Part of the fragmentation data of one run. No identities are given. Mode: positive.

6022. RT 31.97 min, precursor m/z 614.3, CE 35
m/e, abundance
344.1, 13
399.5, 21
415.1, 19
439.8, 19
450.0, 25
451.5, 16
452.3, 36
453.8, 21
525.5, 22
537.3, 15
539.2, 55
547.2, 21
556.1, 17
564.4, 13
567.0, 77
581.0, 12
583.1, 12
596.5, 100

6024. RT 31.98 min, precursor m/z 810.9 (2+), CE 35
m/e, abundance
665.8, 4
666.5, 7
679.9, 33
680.5, 21
722.6, 10
727.6, 4
736.6, 100
737.5, 8
788.1, 17
793.1, 3
793.8, 7
801.7, 3
1065.5, 8
1066.6, 4
1164.6, 18
1165.6, 8
1221.5, 5
1222.5, 5

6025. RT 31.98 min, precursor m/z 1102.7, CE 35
m/e, abundance
339.2, 6
485.3, 22
486.4, 16
607.3, 5
608.4, 7
647.3, 28
648.4, 16
665.3, 100
666.4, 56
891.6, 7
892.4, 11
893.5, 6
970.5, 5
971.5, 6
1043.4, 9
1044.5, 14
1083.7, 18
1084.6, 29

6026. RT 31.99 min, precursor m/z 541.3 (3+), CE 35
m/e, abundance
491.5, 19
498.1, 5
509.8, 8
525.8, 7
583.0, 3
680.2, 6
736.7, 100
737.4, 8

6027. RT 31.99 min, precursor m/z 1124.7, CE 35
m/e, abundance
864.6, 2
994.6, 6
995.6, 7
1037.7, 3
1038.7, 3
1065.6, 83
1066.6, 100
1095.7, 3
1096.7, 4
1105.7, 19
1106.7, 27

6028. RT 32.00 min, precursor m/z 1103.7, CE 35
m/e, abundance
340.3, 8
485.2, 13
486.3, 23
487.4, 9
607.4, 7
609.2, 9
647.2, 10
648.3, 27
649.3, 33
665.4, 39
666.3, 100
667.3, 94
893.4, 22
894.3, 7
972.7, 8
990.7, 10
1045.6, 35
1085.7, 63

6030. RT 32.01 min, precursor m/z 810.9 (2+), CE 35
m/e, abundance
666.1, 14
680.1, 46
680.9, 4
722.6, 12
727.7, 4
736.6, 100
737.4, 13
788.0, 9
788.6, 11
793.2, 7
794.0, 4
801.7, 7
1065.5, 7
1066.5, 4
1164.5, 16
1165.6, 8
1221.6, 7
1222.6, 5

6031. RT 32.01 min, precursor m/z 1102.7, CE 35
m/e, abundance
339.2, 7
485.3, 20
486.3, 14
504.3, 6
607.3, 10
647.3, 25
648.5, 14
665.3, 100
666.3, 44
891.3, 6
892.3, 11
893.5, 4
970.5, 6
971.6, 5
1043.4, 10
1044.5, 12
1083.6, 16
1084.7, 27

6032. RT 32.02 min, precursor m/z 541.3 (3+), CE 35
m/e, abundance
491.6, 12
498.1, 4
509.8, 7
525.9, 5
680.4, 4
736.8, 100
737.4, 13

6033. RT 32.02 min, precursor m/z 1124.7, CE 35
m/e, abundance
863.5, 2
994.6, 7
995.7, 8
1037.7, 3
1038.8, 3
1065.6, 86
1066.7, 100
1095.7, 3
1096.7, 4
1105.7, 19
1106.7, 26

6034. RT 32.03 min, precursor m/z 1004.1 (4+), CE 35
m/e, abundance
757.4, 16
765.5, 18
837.3, 33
866.0, 28
871.6, 42
907.1, 55
943.9, 27
957.6, 100
1050.0, 46
1050.6, 16
1063.8, 32
1100.5, 48
1136.2, 52
1141.7, 44
1170.1, 44
1170.7, 20
1241.3, 33
1242.3, 23

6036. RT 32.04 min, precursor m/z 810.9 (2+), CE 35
m/e, abundance
665.8, 10
666.6, 7
680.1, 70
681.0, 5
722.7, 16
727.7, 7
736.4, 100
737.0, 67
788.2, 29
792.8, 4
793.6, 10
994.5, 5
1065.5, 10
1066.5, 7
1164.6, 23
1165.7, 12
1221.6, 11
1222.6, 4

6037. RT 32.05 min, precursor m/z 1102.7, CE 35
m/e, abundance
339.2, 7
485.3, 19
486.2, 16
504.2, 5
598.3, 4
607.3, 11
647.2, 32
648.3, 18
665.3, 100
666.4, 58
891.4, 9
892.4, 11
893.4, 5
971.4, 6
1043.5, 14
1044.5, 18
1083.6, 18
1084.6, 36

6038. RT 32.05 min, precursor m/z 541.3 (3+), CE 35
m/e, abundance
482.4, 3
491.5, 11
510.0, 8
526.0, 8
680.2, 6
736.7, 100
737.5, 15
1222.6, 2

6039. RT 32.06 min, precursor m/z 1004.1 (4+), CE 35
m/e, abundance
828.7, 29
837.4, 40
857.2, 18
871.4, 29
894.6, 21
907.0, 36
935.2, 17
944.1, 27
957.5, 100
984.5, 22
1014.2, 17
1050.0, 62
1063.6, 25
1100.6, 58
1136.0, 32
1170.2, 64
1205.6, 19
1241.5, 18

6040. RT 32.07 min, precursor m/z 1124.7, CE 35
m/e, abundance
863.6, 3
864.5, 2
994.6, 6
995.6, 7
1037.6, 4
1038.7, 3
1065.7, 84
1066.7, 100
1067.7, 2
1095.7, 4
1096.7, 4
1105.7, 19
1106.7, 24

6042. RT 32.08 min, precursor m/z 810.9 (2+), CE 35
m/e, abundance
666.1, 20
679.9, 57
680.5, 39
722.4, 12
723.2, 11
728.1, 6
736.3, 100
737.0, 96
788.2, 27
793.2, 11
794.1, 6
994.5, 5
1065.5, 14
1066.6, 7
1164.6, 31
1165.6, 14
1221.5, 8
1222.5, 9

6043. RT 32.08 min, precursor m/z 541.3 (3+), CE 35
m/e, abundance
482.4, 3
491.4, 14
498.2, 3
510.0, 12
526.0, 7
680.5, 4
736.8, 100
737.5, 8

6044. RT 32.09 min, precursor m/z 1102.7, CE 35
m/e, abundance
339.2, 10
391.2, 5
485.3, 26
486.3, 19
487.4, 7
504.3, 5
607.4, 9
647.3, 30
648.4, 23
665.3, 100
666.4, 69
892.4, 12
893.5, 7
971.6, 8
1043.3, 10
1044.4, 20
1083.5, 14
1084.7, 33

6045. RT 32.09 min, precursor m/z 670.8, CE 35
m/e, abundance
270.0, 8
322.8, 7
324.1, 9
325.2, 8
329.9, 11
331.2, 14
333.1, 7
343.4, 7
345.2, 84
346.1, 100
347.1, 59
348.1, 81
535.2, 16
559.7, 15
581.7, 11
621.8, 10
653.0, 15
653.8, 14

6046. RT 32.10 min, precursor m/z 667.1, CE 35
m/e, abundance
230.1, 2
269.1, 5
305.2, 2
323.0, 12
330.1, 8
345.2, 100

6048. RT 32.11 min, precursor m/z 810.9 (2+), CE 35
m/e, abundance
666.1, 12
666.9, 4
679.8, 33
680.5, 31
722.7, 11
727.7, 5
736.6, 100
737.4, 12
788.2, 20
793.7, 7
994.6, 5
1065.5, 9
1066.5, 4
1164.6, 19
1165.5, 9
1166.5, 3
1221.6, 7
1222.7, 5

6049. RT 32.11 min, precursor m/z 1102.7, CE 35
m/e, abundance
339.3, 9
485.3, 18
486.3, 17
607.5, 8
608.5, 6
647.3, 27
648.4, 16
665.3, 100
666.4, 54
891.5, 8
892.5, 11
893.5, 4
970.5, 7
988.5, 5
1043.4, 10
1044.5, 19
1083.6, 22
1084.7, 34

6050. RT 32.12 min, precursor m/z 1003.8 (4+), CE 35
m/e, abundance
801.9, 15
815.1, 16
837.4, 35
866.0, 22
871.4, 42
907.1, 34
957.6, 100
984.5, 17
1050.1, 92
1063.8, 22
1100.6, 45
1127.1, 15
1136.0, 44
1141.8, 46
1170.1, 37
1170.7, 15
1192.7, 14
1241.1, 23

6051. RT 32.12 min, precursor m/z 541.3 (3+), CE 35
m/e, abundance
482.3, 2
491.6, 11
497.9, 5
510.0, 7
525.9, 10
680.4, 6
736.8, 100
737.5, 11

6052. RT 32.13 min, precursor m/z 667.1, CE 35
m/e, abundance
230.1, 2
269.1, 4
305.1, 3
323.1, 12
330.1, 9
345.2, 100

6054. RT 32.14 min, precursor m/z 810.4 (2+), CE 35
m/e, abundance
666.0, 22
680.1, 87
680.9, 11
722.6, 19
727.7, 11
736.4, 100
737.0, 83
788.0, 26
789.1, 6
793.7, 10
801.7, 8
994.5, 9
1065.5, 14
1066.5, 6
1164.5, 31
1165.5, 15
1221.5, 12
1222.6, 9

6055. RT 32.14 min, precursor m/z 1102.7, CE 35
m/e, abundance
339.3, 8
485.3, 21
486.2, 19
504.4, 5
607.3, 7
608.3, 5
647.3, 24
648.3, 16
665.3, 100
666.3, 53
891.4, 7
892.4, 12
893.3, 6
971.5, 6
1043.4, 14
1044.5, 18
1083.7, 20
1084.6, 23

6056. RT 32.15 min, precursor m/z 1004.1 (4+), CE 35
m/e, abundance
828.5, 22
837.6, 52
866.0, 26
871.4, 57
907.1, 41
921.1, 26
943.9, 44
957.5, 100
984.4, 61
1050.0, 76
1063.6, 50
1100.5, 46
1127.0, 37
1136.0, 52
1141.4, 27
1170.4, 52
1192.6, 38
1242.1, 27

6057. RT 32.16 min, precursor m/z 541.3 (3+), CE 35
m/e, abundance
491.5, 14
498.2, 5
509.9, 9
525.4, 3
526.1, 6
583.3, 3
680.3, 6
736.9, 100

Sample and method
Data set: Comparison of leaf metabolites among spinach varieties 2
